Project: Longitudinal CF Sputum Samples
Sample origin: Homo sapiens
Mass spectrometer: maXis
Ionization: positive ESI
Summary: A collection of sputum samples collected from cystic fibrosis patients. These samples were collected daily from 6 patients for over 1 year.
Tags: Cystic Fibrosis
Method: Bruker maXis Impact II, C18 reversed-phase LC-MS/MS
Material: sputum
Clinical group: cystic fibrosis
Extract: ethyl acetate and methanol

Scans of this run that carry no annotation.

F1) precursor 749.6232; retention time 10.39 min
{746.6014 (3); 606.5508 (11); 605.5471 (15); 389.3034 (14); 361.2733 (6); 185.0776 (9); 184.0738 (100)}

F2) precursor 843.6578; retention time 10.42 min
{843.6684 (6); 841.6506 (8); 841.4193 (4); 840.6216 (7); 789.5637 (4); 788.5648 (6); 787.6085 (6); 787.5587 (12); 663.5692 (9); 661.5947 (9); 641.5720 (5); 639.5652 (4); 639.4594 (6); 638.5484 (5); 629.5468 (5); 503.3066 (5); 402.3497 (4); 274.1779 (7); 213.1610 (8); 186.0784 (6); 185.0804 (8); 184.0747 (100); 146.9827 (7); 143.0083 (5); 86.0990 (9)}

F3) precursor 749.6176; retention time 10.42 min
{746.5978 (4); 606.5480 (12); 605.5504 (20); 390.3072 (3); 389.3027 (14); 361.2708 (6); 185.0764 (9); 184.0737 (100)}

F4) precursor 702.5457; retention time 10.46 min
{562.5181 (4); 364.2604 (4); 340.2912 (10); 339.2872 (34); 337.2751 (10); 185.0741 (4); 184.0751 (100)}

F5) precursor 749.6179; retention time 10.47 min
{746.6016 (5); 606.5529 (10); 605.5485 (16); 389.3044 (14); 364.2579 (4); 361.2735 (6); 185.0774 (9); 184.0744 (100)}

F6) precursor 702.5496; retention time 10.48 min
{364.2581 (5); 340.2973 (6); 339.2889 (24); 337.2716 (11); 185.0797 (7); 184.0740 (100)}

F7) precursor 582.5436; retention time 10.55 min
{562.4943 (5); 551.4265 (4); 528.5015 (4); 523.3853 (4); 516.5067 (10); 363.2542 (5); 331.1889 (3); 299.2959 (3); 288.2637 (4); 283.2798 (8); 282.2777 (33); 268.3022 (8); 265.2701 (17); 264.2669 (100); 252.2687 (18); 248.7484 (5); 196.0654 (6); 135.1183 (13); 111.1264 (4)}

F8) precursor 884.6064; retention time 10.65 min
{884.6046 (100); 882.7388 (4); 867.6892 (4); 680.7346 (5); 627.5269 (4); 432.1199 (4); 286.1409 (4); 193.1270 (4); 186.0768 (4); 184.0735 (33); 184.0468 (8); 125.0025 (6); 112.0427 (4)}

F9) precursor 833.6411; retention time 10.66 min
{830.6804 (4); 830.5931 (5); 779.5499 (5); 777.5956 (6); 777.5375 (9); 776.6149 (9); 776.5311 (6); 775.5969 (5); 775.5336 (5); 774.5712 (10); 773.5076 (4); 653.5474 (19); 652.5387 (4); 651.5269 (7); 650.5866 (10); 627.5322 (4); 539.5355 (4); 496.2926 (4); 474.3634 (5); 361.2723 (20); 353.3036 (6); 276.2013 (4); 255.2185 (6); 240.2103 (4); 207.9946 (5); 189.1319 (6); 185.0800 (9); 184.0741 (100); 179.0534 (6); 174.1210 (6); 164.9909 (5); 146.9820 (17); 145.1043 (4); 125.1302 (4); 109.0945 (7); 86.1038 (9)}

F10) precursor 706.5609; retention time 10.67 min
{704.6023 (3); 703.5972 (5); 631.4915 (3); 563.5367 (12); 562.5248 (4); 551.3277 (3); 459.2185 (5); 457.1974 (5); 391.2852 (7); 369.1983 (4); 365.2593 (5); 364.2560 (5); 343.0174 (4); 341.2987 (11); 340.2888 (25); 339.2933 (24); 338.2694 (3); 323.2210 (5); 293.3004 (5); 283.2676 (4); 279.2568 (4); 276.1558 (4); 266.2501 (4); 265.2541 (4); 247.0997 (3); 240.1274 (4); 223.1401 (5); 221.1123 (6); 186.0765 (9); 185.0770 (35); 184.0733 (100); 171.0128 (4); 101.0966 (5); 99.1187 (4); 86.1056 (9); 83.0867 (4)}

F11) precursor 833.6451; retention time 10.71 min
{831.7122 (6); 830.6834 (4); 829.7026 (3); 777.5710 (7); 776.5750 (3); 776.5397 (4); 775.5752 (5); 775.5247 (5); 774.5845 (5); 654.5881 (4); 653.5639 (7); 653.5352 (6); 652.5650 (3); 472.3368 (4); 390.3801 (3); 363.2876 (5); 362.2785 (4); 361.2770 (8); 320.9989 (3); 185.0775 (8); 184.0741 (100); 146.9837 (12); 121.1038 (5)}

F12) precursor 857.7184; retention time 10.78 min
{855.7173 (5); 854.7089 (4); 844.6128 (5); 520.5017 (18); 502.4938 (6); 282.2783 (7); 264.2655 (17); 186.0862 (3); 185.0795 (7); 184.0737 (100); 127.0453 (4); 121.1047 (3); 117.0939 (3)}

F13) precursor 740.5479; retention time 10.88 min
{683.5042 (4); 603.5294 (25); 601.5164 (7); 185.0768 (12); 184.0740 (100); 146.9844 (4); 124.9979 (5); 86.1015 (3)}

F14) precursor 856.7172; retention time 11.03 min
{854.7221 (9); 854.6736 (8); 852.6703 (6); 749.4888 (3); 722.5937 (3); 359.0366 (4); 243.0912 (3); 186.0783 (5); 185.0739 (15); 184.1150 (3); 184.0736 (100)}

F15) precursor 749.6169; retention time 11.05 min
{749.6198 (4); 746.5822 (4); 607.5548 (3); 606.5542 (8); 605.5465 (22); 390.2776 (4); 389.3009 (14); 387.2849 (4); 361.2705 (13); 185.0771 (11); 184.0734 (100)}

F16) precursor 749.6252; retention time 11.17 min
{747.5067 (4); 746.6011 (7); 606.5545 (11); 605.5457 (17); 389.3045 (15); 387.2889 (4); 361.2711 (17); 185.0770 (5); 184.0742 (100)}

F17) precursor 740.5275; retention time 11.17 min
{740.5192 (10); 683.4933 (5); 681.4816 (4); 603.5316 (28); 601.5208 (5); 537.5220 (5); 361.2899 (4); 265.2521 (5); 185.0779 (19); 184.0737 (100); 165.1650 (4); 164.0116 (4); 146.9838 (7)}

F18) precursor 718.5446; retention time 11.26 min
{579.5231 (5); 578.5255 (18); 577.5167 (36); 575.5035 (5); 339.2833 (6); 265.2508 (4); 239.2413 (4); 185.0767 (5); 184.0746 (100)}

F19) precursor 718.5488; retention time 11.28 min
{578.5217 (21); 577.5164 (44); 575.4989 (5); 497.2800 (9); 441.2252 (3); 313.2707 (5); 265.2518 (3); 247.2426 (4); 184.0735 (100)}

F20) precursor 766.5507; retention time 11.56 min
{762.6146 (4); 725.5092 (4); 723.4987 (4); 709.5046 (6); 707.5030 (5); 627.5374 (6); 625.5156 (8); 563.5469 (4); 361.2727 (4); 186.0745 (4); 185.0778 (13); 184.0738 (100); 164.0097 (17); 146.9841 (4)}

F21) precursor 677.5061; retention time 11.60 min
{677.5047 (100); 675.5817 (6); 660.4752 (3); 659.4971 (12); 656.5086 (3); 647.4965 (3); 615.6547 (6); 591.4724 (4); 590.4688 (19); 573.4586 (4); 516.3731 (3); 436.2836 (3); 435.2839 (9); 418.3224 (3); 313.2664 (3); 313.2211 (5); 295.1807 (3); 234.1509 (4); 209.0870 (4); 185.0764 (4); 184.0753 (40); 149.1333 (3); 128.0335 (4)}

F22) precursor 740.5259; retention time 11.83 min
{740.5226 (7); 738.5889 (4); 737.5788 (5); 699.4878 (4); 697.4782 (5); 695.5353 (4); 695.4742 (4); 629.6419 (4); 604.5276 (15); 603.5319 (100); 601.5157 (15); 600.5086 (5); 599.5239 (15); 587.5311 (4); 577.5123 (6); 431.3471 (5); 378.2763 (5); 365.1496 (4); 363.3015 (8); 361.2718 (12); 295.1892 (4); 295.1495 (4); 281.0994 (4); 265.2503 (4); 189.1669 (5); 186.0798 (7); 185.0753 (13); 184.0748 (62); 182.0186 (5); 164.0092 (24); 155.1750 (4); 135.1180 (4); 120.9668 (4); 117.0928 (4); 111.1203 (5); 109.1068 (5)}

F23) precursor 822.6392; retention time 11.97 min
{820.6021 (8); 820.5233 (4); 819.6135 (7); 818.6187 (5); 777.4727 (4); 767.5789 (6); 764.5701 (5); 762.5173 (4); 760.5411 (11); 757.5532 (6); 679.6309 (6); 639.5615 (5); 628.5443 (4); 621.5984 (4); 617.5820 (5); 591.4884 (5); 551.5088 (4); 533.4719 (7); 457.2289 (5); 208.1811 (6); 188.8719 (5); 185.0771 (7); 184.0733 (100); 169.1934 (5); 164.9913 (7); 164.0055 (4); 151.0895 (6); 147.0045 (8); 146.9816 (11)}

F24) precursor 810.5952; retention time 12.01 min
{810.5932 (80); 808.5814 (27); 753.5090 (3); 752.5279 (19); 751.7222 (3); 751.5198 (43); 750.5067 (13); 749.5032 (18); 629.5271 (7); 628.5331 (11); 627.5250 (44); 626.5160 (8); 625.5121 (19); 607.5574 (3); 606.5493 (7); 605.5513 (12); 603.5291 (4); 467.2440 (4); 363.2931 (3); 339.2854 (3); 337.2692 (3); 184.0734 (100); 164.9916 (5); 146.9824 (78); 95.0889 (4); 86.1024 (6)}

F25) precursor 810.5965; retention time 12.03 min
{810.5966 (100); 808.5847 (40); 793.6711 (3); 754.5544 (3); 753.5258 (10); 752.5233 (27); 751.5205 (40); 750.5107 (8); 749.5035 (19); 629.5397 (10); 628.5237 (17); 627.5317 (28); 626.5189 (6); 625.5126 (11); 606.5508 (10); 605.5435 (16); 603.5272 (8); 467.2541 (5); 339.3001 (3); 337.2742 (3); 185.0757 (4); 184.0744 (84); 179.1879 (3); 164.9915 (6); 146.9826 (39); 85.0687 (3)}

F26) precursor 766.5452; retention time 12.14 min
{762.5916 (5); 725.5099 (7); 724.4918 (6); 723.4979 (4); 710.5248 (5); 709.5121 (8); 708.5261 (4); 629.5456 (3); 628.5251 (3); 627.5261 (17); 626.5163 (4); 625.5048 (7); 605.5441 (6); 604.5333 (5); 603.5349 (8); 563.5348 (5); 361.2669 (3); 341.3091 (5); 186.0778 (5); 185.0760 (8); 184.0733 (100); 167.9814 (6); 164.0090 (34); 146.9835 (10); 120.9700 (5); 86.1013 (3)}

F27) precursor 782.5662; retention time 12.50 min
{782.5624 (58); 780.5602 (4); 779.4672 (4); 738.5601 (3); 725.5064 (12); 724.5024 (17); 723.4899 (39); 721.5217 (4); 642.5909 (3); 641.5789 (4); 640.5771 (4); 639.5674 (6); 601.5415 (4); 600.4999 (15); 599.4976 (24); 578.5168 (3); 577.5134 (15); 420.3253 (4); 392.3049 (4); 390.3092 (5); 389.2981 (14); 362.2815 (4); 361.2729 (8); 185.0879 (5); 184.0734 (100); 164.9939 (4); 151.1450 (4); 146.9831 (41)}

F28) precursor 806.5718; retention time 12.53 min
{806.5657 (15); 803.5726 (6); 802.5818 (17); 782.5687 (6); 765.5460 (15); 752.5385 (13); 751.5161 (72); 750.5107 (13); 749.5087 (57); 745.5549 (7); 743.4719 (7); 663.5810 (11); 628.3854 (10); 627.5291 (54); 626.5063 (18); 625.5126 (25); 605.5394 (15); 604.5557 (8); 603.5165 (14); 479.2242 (7); 472.3581 (8); 467.2580 (14); 391.4776 (7); 389.3088 (13); 361.2771 (11); 337.2567 (8); 309.2560 (7); 207.9953 (8); 185.0770 (17); 184.0732 (100); 167.0444 (11); 146.9835 (88); 111.1147 (18); 105.0732 (7); 95.0853 (7); 86.1028 (6)}

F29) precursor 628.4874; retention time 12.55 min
{626.7001 (7); 562.5067 (7); 561.4974 (43); 560.4990 (100); 499.2776 (7); 442.3348 (7); 440.2592 (5); 413.3683 (5); 387.2811 (5); 369.3016 (7); 363.2886 (7); 351.2187 (7); 351.1888 (5); 327.1797 (5); 285.0164 (6); 283.1127 (7); 269.1355 (7); 266.2747 (5); 264.2664 (19); 244.2775 (7); 237.1324 (5); 223.0962 (8); 223.0604 (7); 221.1102 (9); 209.1183 (6); 207.0618 (7); 188.0465 (6); 176.1139 (6); 154.0540 (5); 149.0566 (9); 139.0723 (8); 107.0877 (8)}

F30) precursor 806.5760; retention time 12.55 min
{804.6020 (6); 802.5760 (7); 762.5485 (6); 752.5177 (7); 751.5237 (32); 749.8855 (6); 749.5104 (32); 671.6121 (5); 665.5688 (6); 628.5305 (9); 627.5275 (28); 626.5148 (7); 625.5113 (20); 606.5487 (6); 605.5517 (8); 605.5170 (12); 604.5380 (8); 603.5805 (6); 603.5256 (15); 557.4283 (6); 546.2966 (5); 525.4760 (5); 390.3123 (5); 339.1729 (6); 271.1818 (8); 266.1430 (8); 185.0755 (18); 184.0750 (100); 183.0605 (5); 182.0263 (12); 171.1147 (7); 161.1329 (7); 146.9822 (44); 133.1037 (8); 127.1159 (7); 111.0842 (5)}

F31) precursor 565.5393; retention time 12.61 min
{283.2757 (6); 282.2804 (17); 266.2771 (4); 265.2702 (21); 264.2685 (100); 262.2517 (12); 252.2724 (10)}

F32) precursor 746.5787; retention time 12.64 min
{707.4988 (4); 704.4867 (3); 703.4623 (8); 607.5474 (5); 606.5479 (12); 606.4886 (5); 605.5446 (30); 604.5430 (12); 603.5352 (34); 463.2169 (3); 387.2883 (4); 265.2553 (4); 203.1783 (3); 185.0804 (6); 184.0744 (100); 164.0086 (7)}

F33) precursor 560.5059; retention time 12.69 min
{560.4996 (100); 557.4964 (13); 444.2577 (17); 443.3734 (13); 362.2777 (15); 343.2411 (12); 335.1777 (16); 313.1631 (13); 312.2898 (16); 284.2953 (18); 282.2711 (41); 280.2572 (12); 277.1694 (12); 262.2862 (19); 262.2497 (14); 261.1364 (15); 257.1021 (12); 253.2487 (11); 250.2583 (12); 177.1239 (15); 135.1157 (14); 123.0413 (15); 107.0850 (14)}

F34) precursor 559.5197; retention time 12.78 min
{559.5155 (100); 557.4944 (6); 525.4675 (7); 456.2993 (7); 447.3869 (8); 427.2420 (6); 311.1709 (10); 282.2841 (14); 275.1230 (7); 270.1356 (6); 256.1742 (6); 200.1659 (11); 179.0694 (7); 177.0912 (9); 149.1309 (7); 149.0976 (6)}

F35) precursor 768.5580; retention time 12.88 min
{768.5616 (20); 766.5940 (5); 766.5482 (12); 729.4702 (5); 725.4937 (9); 724.5062 (5); 723.5425 (5); 723.4852 (10); 711.5395 (5); 711.5061 (4); 710.5150 (12); 709.5043 (20); 631.5533 (5); 630.5489 (4); 629.5507 (14); 628.5328 (10); 627.5250 (22); 625.5252 (14); 605.5514 (5); 604.5381 (12); 603.5332 (6); 586.5145 (4); 564.5438 (4); 461.2234 (5); 364.2115 (4); 356.3321 (4); 341.3039 (7); 313.2767 (6); 184.0731 (100); 164.0580 (4); 164.0072 (29); 155.1808 (4); 146.9864 (11); 120.9665 (12); 111.1192 (4); 101.0735 (4)}

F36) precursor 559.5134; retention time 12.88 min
{559.5146 (100); 557.5118 (12); 501.2694 (6); 377.2610 (7); 309.1968 (8); 291.1527 (6); 255.1166 (7); 251.0948 (5); 193.1187 (8); 181.1230 (6); 181.0882 (6); 139.0744 (7); 95.0852 (8)}

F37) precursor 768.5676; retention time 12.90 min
{766.5410 (25); 726.5128 (9); 725.5084 (20); 723.4951 (14); 712.5242 (6); 711.5101 (9); 710.5261 (8); 709.5159 (32); 707.4942 (6); 631.5755 (6); 630.5583 (14); 629.5762 (6); 629.5396 (11); 628.5301 (11); 627.5374 (27); 626.5361 (6); 625.5175 (23); 605.5463 (10); 604.5320 (7); 603.5259 (12); 585.4691 (5); 563.5402 (21); 441.2368 (6); 341.3001 (8); 339.2804 (8); 279.2708 (6); 267.2657 (6); 184.0724 (100); 164.0106 (63); 163.1541 (8); 146.9837 (9); 145.9964 (5); 120.9992 (5); 120.9703 (13); 97.1037 (5); 87.1001 (6)}

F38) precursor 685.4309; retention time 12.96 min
{685.4317 (100); 683.2088 (1); 665.4663 (1); 609.6924 (1); 609.3958 (2); 608.3857 (2); 575.3441 (1); 553.3329 (3); 552.3271 (2); 499.2755 (1); 497.2640 (1); 496.2662 (3); 440.2155 (1); 439.2105 (1); 391.2899 (1); 343.1778 (1); 341.1974 (1); 341.1624 (1); 338.2016 (1); 319.1467 (1); 295.1852 (1); 235.1351 (1); 222.1137 (1); 210.1116 (1); 195.1009 (1); 184.0666 (1); 181.0891 (1); 169.0464 (1); 157.0858 (1); 137.0965 (1); 123.0400 (1)}

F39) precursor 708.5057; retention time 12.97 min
{708.5052 (6); 665.4516 (8); 664.4569 (25); 663.4509 (75); 640.4681 (4); 610.3985 (4); 609.3879 (9); 608.4368 (6); 608.3909 (22); 607.3855 (100); 553.3301 (6); 552.3273 (24); 551.3258 (68); 497.2490 (5); 496.2706 (8); 495.2618 (49); 477.4034 (4); 439.1950 (6); 405.2562 (3); 391.2670 (3); 237.1114 (3); 235.1323 (3); 184.0709 (7); 138.0713 (4)}

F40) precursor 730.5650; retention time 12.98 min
{727.5529 (3); 706.4775 (3); 687.4375 (13); 686.4429 (20); 686.3682 (4); 685.4323 (3); 589.5478 (5); 588.5649 (3); 588.5240 (4); 587.5363 (8); 393.2922 (4); 391.2846 (5); 391.1818 (3); 390.2739 (4); 340.2957 (6); 339.2877 (28); 338.2818 (3); 337.2700 (20); 307.3016 (9); 184.0735 (100); 147.1201 (3); 135.1209 (6); 125.0000 (3); 124.1016 (3); 123.1159 (4); 123.0830 (4); 107.0743 (4); 83.0871 (4)}
